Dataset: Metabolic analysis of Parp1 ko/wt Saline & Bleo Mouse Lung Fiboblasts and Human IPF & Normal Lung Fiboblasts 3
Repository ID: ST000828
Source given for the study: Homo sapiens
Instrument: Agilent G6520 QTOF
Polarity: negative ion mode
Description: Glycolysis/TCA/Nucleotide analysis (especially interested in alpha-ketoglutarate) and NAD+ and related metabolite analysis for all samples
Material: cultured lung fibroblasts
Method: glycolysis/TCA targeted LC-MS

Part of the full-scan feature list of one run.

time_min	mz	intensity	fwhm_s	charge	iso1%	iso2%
25.37	439.872	6.3e2	66	-	-	-
25.37	121.033	6.2e2	22	-	-	-
25.41	432.930	7.5e2	32	-	-	-
25.42	324.942	9.6e2	35	-	-	-
25.42	487.287	6.7e2	18	-	-	-
25.44	168.987	5.5e2	11	-	-	-
25.44	744.073	5.1e2	22	-	-	-
25.46	337.897	1.1e3	58	-	-	-
25.49	259.918	1.2e3	7	-	-	-
25.49	581.956	6.3e2	65	-	-	-
25.49	397.862	4.7e2	35	-	-	-
25.50	119.135	1.0e3	25	-	-	-
25.50	310.903	7.4e2	12	-	-	-
25.50	338.988	7.3e2	23	-	-	-
25.52	121.030	5.8e2	11	-	-	-
25.52	709.940	5.3e2	56	-	-	-
25.54	186.972	1.0e3	20	-	-	-
25.54	299.001	6.3e2	15	-	-	-
25.54	364.892	6.3e2	12	-	-	-
25.54	958.334	5.1e2	5	-	-	-
25.54	274.880	4.8e2	18	-	-	-
25.60	193.054	5.5e2	7	-	-	-
25.64	260.919	8.9e2	24	-	-	-
25.64	230.914	6.8e2	54	-	-	-
25.64	214.914	6.5e2	59	-	-	-
25.65	693.967	5.1e2	41	-	-	-
25.65	534.806	4.8e2	37	-	-	-
25.67	186.974	9.4e2	22	-	-	-
25.67	285.101	8.5e2	11	-	-	-
25.67	211.933	4.9e2	34	-	-	-
25.69	173.078	6.2e2	13	-	-	-
25.69	284.270	5.7e2	17	-	-	-
25.70	324.947	8.7e2	20	-	-	-
25.70	152.936	8.0e2	27	-	-	-
25.70	171.101	5.7e2	19	-	-	-
25.70	196.905	5.4e2	23	-	-	-
25.72	184.984	4.8e2	6	-	-	-
25.72	318.886	4.7e2	15	-	-	-
25.74	116.964	8.4e2	20	-	-	-
25.74	380.906	7.5e2	23	-	-	-
25.75	116.967	7.9e2	22	-	-	-
25.77	335.899	1.2e3	52	-	-	-
25.77	865.998	4.9e2	12	-	-	-
25.79	176.983	6.8e2	6	-	-	-
25.79	134.895	5.4e2	36	-	-	-
25.79	442.868	5.4e2	17	-	-	-
25.79	198.953	5.3e2	17	-	-	-
25.80	157.122	1.2e3	51	-	-	-
25.80	208.071	7.7e2	29	-	-	-
25.80	882.026	6.5e2	53	-	-	-
25.82	338.896	8.6e2	123	-	-	-
25.84	276.932	1.0e3	36	-	-	-
25.84	285.095	8.1e2	7	-	-	-
25.85	1010.020	5.9e2	87	-	-	-
25.87	310.899	9.4e2	34	-	-	-
25.89	249.034	9.3e2	8	-	-	-
25.89	121.032	7.3e2	22	-	-	-
25.90	260.918	1.0e3	69	-	-	-
25.90	518.847	6.0e2	66	-	-	-
25.92	194.941	5.7e2	11	-	-	-
25.94	510.905	5.2e2	39	-	-	-
25.95	143.108	1.1e3	5	-	-	-
25.95	882.015	6.2e2	12	-	-	-
25.97	212.930	6.0e2	10	-	-	-
25.97	487.295	5.1e2	9	-	-	-
25.99	260.920	9.0e2	10	-	-	-
25.99	402.920	5.8e2	44	-	-	-
26.00	285.101	8.6e2	14	-	-	-
26.00	263.051	5.9e2	15	-	-	-
26.02	364.886	7.3e2	46	-	-	-
26.04	194.905	9.0e2	20	-	-	-
26.04	194.936	6.8e2	8	-	-	-
26.04	143.105	6.7e2	16	-	-	-
26.04	209.069	4.9e2	9	-	-	-
26.05	137.933	5.2e2	8	-	-	-
26.05	248.971	4.7e2	9	-	-	-
26.07	214.911	6.1e2	9	-	-	-
26.08	335.903	1.1e3	27	-	-	-
26.08	338.989	6.9e2	8	-	-	-
26.08	284.267	4.9e2	8	-	-	-
26.08	372.967	4.7e2	43	-	-	-
26.10	989.010	4.7e2	11	-	-	-
26.12	442.861	5.3e2	13	-	-	-
26.13	331.916	9.1e2	27	-	-	-
26.13	397.862	5.3e2	15	-	-	-
26.15	194.909	9.8e2	26	-	-	-
26.17	191.019	8.7e2	58	-	-	-
26.18	324.943	8.8e2	7	-	-	-
26.18	311.907	8.6e2	11	-	-	-
26.18	171.099	7.0e2	9	-	-	-
26.18	728.993	5.5e2	51	-	-	-
26.20	335.897	9.1e2	14	-	-	-
26.20	432.932	8.0e2	51	-	-	-
26.20	193.051	5.9e2	7	-	-	-
26.22	257.817	4.9e2	16	-	-	-
26.22	284.264	4.7e2	27	-	-	-
26.23	487.282	5.1e2	17	-	-	-
26.25	143.109	6.1e2	10	-	-	-
26.25	230.916	5.9e2	20	-	-	-
26.25	402.919	5.4e2	16	-	-	-
26.25	693.974	4.8e2	26	-	-	-
26.27	157.123	9.0e2	11	-	-	-
26.27	866.009	4.7e2	21	-	-	-
26.28	276.929	1.2e3	10	-	-	-
26.30	329.920	8.2e2	35	-	-	-
26.30	397.862	6.5e2	17	-	-	-
26.32	214.915	5.9e2	15	-	-	-
26.32	257.821	4.8e2	17	-	-	-
26.32	196.903	4.8e2	17	-	-	-
26.32	325.012	4.7e2	6	-	-	-
26.33	324.947	9.7e2	19	-	-	-
26.33	177.039	5.7e2	52	-	-	-
26.35	208.070	9.8e2	32	-	-	-
26.38	261.058	1.1e3	22	-	-	-
26.38	380.903	6.7e2	43	-	-	-
26.40	313.908	8.6e2	38	-	-	-
26.40	380.909	5.8e2	13	-	-	-
26.42	274.878	5.6e2	5	-	-	-
26.45	882.009	5.5e2	8	-	-	-
26.47	96.969	1.2e3	196	-	-	-
26.50	331.921	6.3e2	12	-	-	-
26.52	209.065	5.8e2	11	-	-	-
26.53	276.932	1.2e3	12	-	-	-
26.53	324.942	9.8e2	29	-	-	-
26.55	329.919	8.6e2	25	-	-	-
26.57	329.923	7.0e2	14	-	-	-
26.57	134.894	4.9e2	16	-	-	-
26.58	337.896	1.1e3	31	-	-	-
26.58	364.889	9.0e2	31	-	-	-
26.58	195.810	4.8e2	12	-	-	-
26.62	116.964	6.9e2	19	-	-	-
26.65	194.904	8.8e2	25	-	-	-
26.65	331.917	7.7e2	40	-	-	-
26.65	996.288	7.6e2	8	-	-	-
26.65	909.055	6.0e2	93	-	-	-
26.65	866.003	5.0e2	33	-	-	-
26.68	214.914	5.7e2	18	-	-	-
26.68	299.005	4.9e2	18	-	-	-
26.70	196.903	6.8e2	6	-	-	-
26.70	263.054	5.9e2	18	-	-	-
26.70	1010.019	5.8e2	50	-	-	-
26.71	338.895	8.2e2	25	-	-	-
26.71	297.824	4.9e2	25	-	-	-
26.71	162.838	4.7e2	15	-	-	-
26.71	219.845	4.7e2	9	-	-	-
26.73	174.058	5.0e2	7	-	-	-
26.75	1008.003	8.6e2	48	-	-	-
26.75	709.939	6.4e2	47	-	-	-
26.75	380.906	4.8e2	19	-	-	-
26.76	233.925	1.1e3	8	-	-	-
26.76	276.930	1.1e3	4	-	-	-
26.76	196.904	5.2e2	14	-	-	-
26.76	214.911	5.2e2	8	-	-	-
26.78	121.031	4.9e2	19	-	-	-
26.78	219.842	4.8e2	9	-	-	-
26.80	171.102	7.5e2	34	-	-	-
26.80	1080.019	5.3e2	9	-	-	-
26.80	297.820	4.8e2	17	-	-	-
26.83	311.906	9.3e2	16	-	-	-
26.83	1034.989	7.2e2	124	-	-	-
26.85	335.899	8.5e2	5	-	-	-
26.85	1005.970	6.9e2	18	-	-	-
26.85	177.038	6.7e2	20	-	-	-
26.85	253.014	5.7e2	9	-	-	-
26.86	157.121	1.1e3	35	-	-	-
26.86	174.057	6.1e2	35	-	-	-
26.88	325.016	4.8e2	19	-	-	-
26.90	354.959	7.5e2	8	-	-	-
26.91	364.885	8.3e2	9	-	-	-
26.91	171.139	7.6e2	16	-	-	-
26.91	152.934	7.3e2	27	-	-	-
26.91	329.921	5.6e2	25	-	-	-
26.95	208.069	9.8e2	7	-	-	-
26.95	173.076	7.2e2	72	-	-	-
26.95	338.897	7.0e2	13	-	-	-
26.95	227.203	5.8e2	6	-	-	-
26.95	517.037	5.5e2	18	-	-	-
26.95	138.932	5.0e2	6	-	-	-
26.95	197.807	5.0e2	9	-	-	-
26.95	160.842	4.8e2	7	-	-	-
26.96	285.101	1.2e3	11	-	-	-
26.96	194.908	9.3e2	11	-	-	-
26.96	263.050	5.6e2	18	-	-	-
26.96	253.021	5.3e2	5	-	-	-
26.96	968.996	4.7e2	16	-	-	-
26.98	827.985	9.2e2	55	-	-	-
26.98	470.256	8.2e2	32	-	-	-
26.98	335.903	7.0e2	17	-	-	-
26.98	635.357	5.6e2	12	-	-	-
26.98	416.270	5.3e2	7	-	-	-
27.00	233.925	1.2e3	11	-	-	-
27.00	259.921	9.9e2	23	-	-	-
27.00	219.845	7.5e2	40	-	-	-
27.00	339.024	5.7e2	14	-	-	-
27.00	299.006	5.7e2	9	-	-	-
27.01	882.028	5.1e2	12	-	-	-
27.01	709.938	4.8e2	35	-	-	-
27.03	276.933	8.3e2	8	-	-	-
27.03	513.298	8.1e2	24	-	-	-
27.03	1080.008	7.2e2	195	-	-	-
